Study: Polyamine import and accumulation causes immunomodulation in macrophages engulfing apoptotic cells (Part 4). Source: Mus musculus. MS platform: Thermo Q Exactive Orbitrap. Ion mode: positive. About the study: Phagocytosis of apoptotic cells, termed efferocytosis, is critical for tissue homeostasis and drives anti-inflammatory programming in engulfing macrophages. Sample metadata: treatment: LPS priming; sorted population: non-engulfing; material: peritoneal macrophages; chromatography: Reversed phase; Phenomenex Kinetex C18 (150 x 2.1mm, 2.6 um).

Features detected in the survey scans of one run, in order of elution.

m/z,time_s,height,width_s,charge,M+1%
224.995,34,1.9e5,2,-,-
133.927,34,1.8e5,2,-,-
197.000,34,1.6e5,2,-,-
130.977,34,1.4e5,1,-,-
190.966,34,1.3e5,2,-,-
267.042,34,1.2e5,2,-,-
176.091,34,1.1e5,2,-,-
312.942,35,1.5e6,2,-,-
111.541,35,1.5e6,3,-,-
177.007,35,1.4e6,2,-,-
129.979,35,1.4e6,2,-,-
185.023,35,1.3e6,2,-,-
343.144,35,1.1e6,2,2,34
196.016,35,1.0e6,2,-,-
99.013,35,1.0e6,2,1,10
139.988,35,9.9e5,3,-,-
224.011,35,9.8e5,2,-,-
102.533,35,9.7e5,3,-,-
94.546,35,9.3e5,1,-,-
208.039,35,9.1e5,3,-,-
87.005,35,8.9e5,2,-,-
120.981,35,8.7e5,2,-,-
181.988,35,8.1e5,2,-,-
162.007,35,7.7e5,3,-,-
186.981,35,7.1e5,2,-,-
116.037,35,6.4e5,2,-,-
163.491,35,6.2e5,2,-,-
289.926,35,6.2e5,3,-,-
171.005,35,5.7e5,3,-,-
88.510,35,5.0e5,2,-,-
107.529,35,5.0e5,2,-,-
205.438,35,4.9e5,3,3,22
137.987,35,4.9e5,2,-,-
305.899,35,4.8e5,2,-,-
91.543,35,4.3e5,3,-,-
417.846,35,4.1e5,1,-,-
248.900,35,4.0e5,2,-,-
101.528,35,3.8e5,3,-,-
117.960,35,3.7e5,3,-,-
104.529,35,3.6e5,2,-,-
113.036,35,3.6e5,3,-,-
140.962,35,3.6e5,2,-,-
169.046,35,3.3e5,2,-,-
230.889,35,3.2e5,2,-,-
307.652,35,3.1e5,3,-,-
117.028,35,3.0e5,2,-,-
140.996,35,2.8e5,2,-,-
120.015,35,2.7e5,2,-,-
401.873,35,2.6e5,2,-,-
107.518,35,2.6e5,2,-,-
119.025,35,2.6e5,1,-,-
106.028,35,2.6e5,3,-,-
108.518,35,2.5e5,2,-,-
269.920,35,2.3e5,2,-,-
118.943,35,2.3e5,2,-,-
180.044,35,2.2e5,2,-,-
151.983,35,2.2e5,1,-,-
196.039,35,2.2e5,3,-,-
174.999,35,2.1e5,2,-,-
143.011,35,1.9e5,3,-,-
105.520,35,1.7e5,2,-,-
202.975,35,1.5e5,2,-,-
135.970,35,1.4e5,2,-,-
199.975,35,1.2e5,2,-,-
196.993,35,1.1e5,3,-,-
91.505,35,9.8e4,3,-,-
102.971,35,1.3e6,2,-,-
235.000,35,1.0e6,2,-,-
95.523,35,8.1e5,2,-,-
73.532,35,7.2e5,2,-,-
109.524,35,3.7e5,2,-,-
79.520,35,3.6e5,2,-,-
91.524,35,3.6e5,2,-,-
276.026,35,3.3e5,2,-,-
118.035,35,3.0e5,2,-,-
253.010,35,2.3e5,2,-,-
273.954,35,2.3e5,2,-,-
73.587,35,2.3e5,2,-,-
232.928,35,1.9e5,2,-,-
88.525,35,1.8e5,2,-,-
257.976,35,1.8e5,2,-,-
157.028,35,1.7e5,3,-,-
168.010,35,1.6e5,3,-,-
187.964,35,1.4e5,2,-,-
100.025,35,1.4e6,2,1,13
92.523,35,1.3e6,2,-,-
83.537,35,1.2e6,2,-,-
94.546,35,1.1e6,2,-,-
255.944,35,1.0e6,2,-,-
141.051,35,9.3e5,2,-,-
94.547,35,7.2e5,1,-,-
152.036,35,7.2e5,2,-,-
164.067,35,6.4e5,2,-,-
91.025,35,6.2e5,2,-,-
82.023,35,5.1e5,3,-,-
103.032,35,4.6e5,3,-,-
82.014,35,4.4e5,2,-,-
296.971,35,3.5e5,2,-,-
104.524,35,3.2e5,2,-,-
154.486,35,3.1e5,2,-,-
